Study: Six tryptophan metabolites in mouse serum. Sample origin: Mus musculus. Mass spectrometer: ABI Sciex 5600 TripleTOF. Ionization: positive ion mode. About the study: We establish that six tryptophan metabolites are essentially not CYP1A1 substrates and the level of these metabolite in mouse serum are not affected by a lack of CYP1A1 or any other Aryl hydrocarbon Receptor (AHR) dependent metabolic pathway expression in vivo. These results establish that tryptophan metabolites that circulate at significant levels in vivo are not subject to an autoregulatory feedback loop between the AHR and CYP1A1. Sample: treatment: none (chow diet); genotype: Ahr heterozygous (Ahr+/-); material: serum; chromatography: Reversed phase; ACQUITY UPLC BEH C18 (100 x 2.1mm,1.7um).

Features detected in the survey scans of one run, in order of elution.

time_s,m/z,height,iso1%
13,239.1620,7.8e1,-
16,221.1535,5.1e1,-
16,243.1201,2.8e1,-
18,61.0284,3.4e1,-
21,140.9634,7.8e1,-
21,356.2777,7.7e1,-
21,285.8808,6.9e1,-
21,148.9324,6.1e1,-
21,177.0548,5.8e1,-
21,273.8896,5.2e1,-
21,135.0805,3.1e1,-
26,141.0699,6.2e1,-
29,295.8387,8.8e1,-
29,333.8129,6.7e1,-
29,141.9366,5.8e1,-
31,307.0828,1.2e2,-
31,445.1162,9.6e1,-
31,167.1060,2.9e1,-
34,311.8771,1.0e2,-
34,297.0843,8.0e1,-
34,87.9432,5.4e1,-
34,219.8986,5.1e1,-
34,307.8636,4.3e1,-
34,236.8332,3.8e1,-
36,183.0719,1.1e2,-
36,257.2482,8.1e1,-
36,279.8619,7.6e1,-
36,237.9381,7.1e1,-
36,384.2505,3.9e1,-
39,229.1433,8.1e1,-
39,177.0901,6.9e1,-
39,193.9175,6.5e1,-
39,213.1095,5.5e1,-
39,223.0658,5.4e1,-
39,74.9521,4.3e1,-
42,408.7834,8.7e1,-
42,131.1180,7.6e1,-
42,98.9699,7.6e1,-
42,139.0385,7.5e1,-
42,291.8604,6.0e1,-
42,155.9730,5.8e1,-
42,287.8896,5.1e1,-
44,253.1790,7.6e1,-
44,116.9724,5.0e1,-
44,123.0437,3.7e1,-
44,107.9500,3.6e1,-
47,194.1173,2.7e2,-
49,307.0857,1.4e2,-
49,310.8499,1.2e2,-
73,198.0888,9.8e2,-
75,98.9836,5.8e2,-
75,308.0918,4.2e2,-
75,176.1279,4.1e2,-
75,356.0680,2.5e2,-
80,249.1078,5.7e2,-
83,375.0529,7.1e2,-
83,158.9614,2.7e2,-
88,53.0128,4.6e2,-
88,142.9394,2.0e2,-
91,286.1429,9.1e2,-
91,236.9956,6.0e2,-
91,148.0956,5.8e2,-
91,383.9726,4.7e2,-
93,113.9626,6.2e2,-
96,84.0439,9.2e2,-
96,152.0320,8.7e2,-
96,332.0950,2.7e2,-
99,162.0756,4.4e2,-
101,113.1065,2.3e2,-
104,213.9790,9.4e2,-
104,379.9672,7.1e2,-
104,319.9817,5.3e2,-
104,285.1022,4.1e2,-
104,352.0083,3.9e2,-
104,387.9399,3.5e2,-
104,327.0777,3.0e2,-
104,184.9802,1.7e2,-
104,172.9529,1.5e2,-
106,61.0391,2.2e2,-
106,242.1565,1.6e2,-
106,130.0855,9.2e1,-
109,131.9287,2.3e2,-
109,371.0989,2.2e2,-
109,171.0260,1.9e2,-
109,55.0062,1.3e2,-
109,358.2005,1.1e2,-
111,169.0967,3.0e2,-
111,318.9750,2.9e2,-
111,169.0598,2.7e2,-
111,185.0420,2.6e2,-
111,170.0931,1.9e2,-
111,122.9632,8.1e1,-
111,123.0546,8.1e1,-
114,141.9582,9.4e2,-
114,97.9683,3.2e2,-
114,280.9953,1.5e2,-
114,411.0189,9.1e1,-
117,269.0881,6.5e2,-
117,291.1046,5.1e2,-
119,559.1500,8.0e2,-
119,408.1477,4.6e2,-
119,237.0876,3.0e2,-
119,154.0478,2.7e2,-
119,146.0598,9.1e1,-
119,176.9824,7.4e1,-
122,127.0364,6.1e2,-
122,307.0443,5.8e2,-
122,174.1234,4.0e2,-
122,218.9947,4.0e2,-
122,366.0609,3.4e2,-
122,149.0186,3.1e2,-
122,247.9621,1.5e2,-
122,429.0828,1.3e2,-
122,194.9512,1.3e2,-
122,175.9764,1.3e2,-
122,157.9659,9.1e1,-
122,223.0628,7.6e1,-
122,143.0816,5.4e1,-
124,262.0139,9.1e2,-
124,154.0835,8.7e2,-
124,204.9792,6.1e2,-
124,263.0208,5.3e2,-
124,69.0694,4.8e2,-
124,360.9897,3.5e2,-
124,217.9871,3.2e2,-
124,361.1184,3.0e2,-
124,388.0363,2.2e2,-
124,87.0436,1.5e2,-
124,290.0705,1.3e2,-
124,347.0184,1.2e2,-
124,341.0913,1.1e2,-
124,115.0091,9.7e1,-
124,351.0006,8.9e1,-
124,285.2787,8.3e1,-
124,269.9434,5.4e1,-
127,408.0949,7.1e2,-
127,345.0176,2.0e2,-
127,256.9425,1.9e2,-
127,430.0771,1.9e2,-
127,372.0999,1.9e2,-
127,392.2883,1.5e2,-
127,217.1079,1.1e2,-
127,220.0011,1.1e2,-
127,145.9293,9.8e1,-
127,249.0067,8.8e1,-
127,310.1136,8.7e1,-
127,185.9594,8.5e1,-
127,110.0085,8.5e1,-
127,239.0890,8.2e1,-
127,185.1171,5.9e1,-
130,428.0784,4.0e2,-
130,140.0675,3.3e2,-
130,255.9337,1.3e2,-
130,202.9510,1.1e2,-
130,142.9605,1.0e2,-
130,139.9638,9.2e1,-
130,131.9667,6.1e1,-
130,217.0039,5.9e1,-
132,86.0597,5.0e2,-
132,390.1408,4.5e2,23
132,340.1627,2.9e2,-
132,114.9698,1.2e2,-
132,251.1265,1.0e2,-
132,176.9856,8.8e1,-
135,203.9711,4.0e2,-
135,322.1131,1.9e2,-
135,200.0010,1.8e2,-
135,59.0489,1.8e2,-
135,173.9612,1.7e2,-
140,135.4489,4.1e2,-
140,177.0628,4.0e2,-
140,201.1239,2.2e2,-
140,223.0684,1.7e2,-
140,131.6898,1.5e2,-
140,114.0916,7.7e1,-
143,164.9201,2.7e2,-
143,351.1822,2.6e2,-
143,62.8653,2.5e2,-
143,167.4171,2.2e2,-
145,237.0879,2.9e2,-
145,133.9267,1.0e2,-
145,208.9442,8.9e1,-
148,195.9137,1.4e2,-
148,99.9680,7.1e1,-
150,194.1175,2.8e2,-
150,209.0926,2.2e2,-
150,130.0865,2.0e2,-
150,198.1238,1.3e2,-
150,329.0872,1.3e2,-
150,236.9399,8.0e1,-
150,355.0837,7.7e1,-
150,124.9661,6.4e1,-
153,191.0824,5.7e2,-
153,321.0820,4.3e2,-
153,314.0817,4.1e2,-
153,484.1167,3.5e2,-
153,182.0807,3.2e2,-
153,175.0863,2.9e2,-
153,230.1399,2.8e2,-
153,595.1525,2.6e2,-
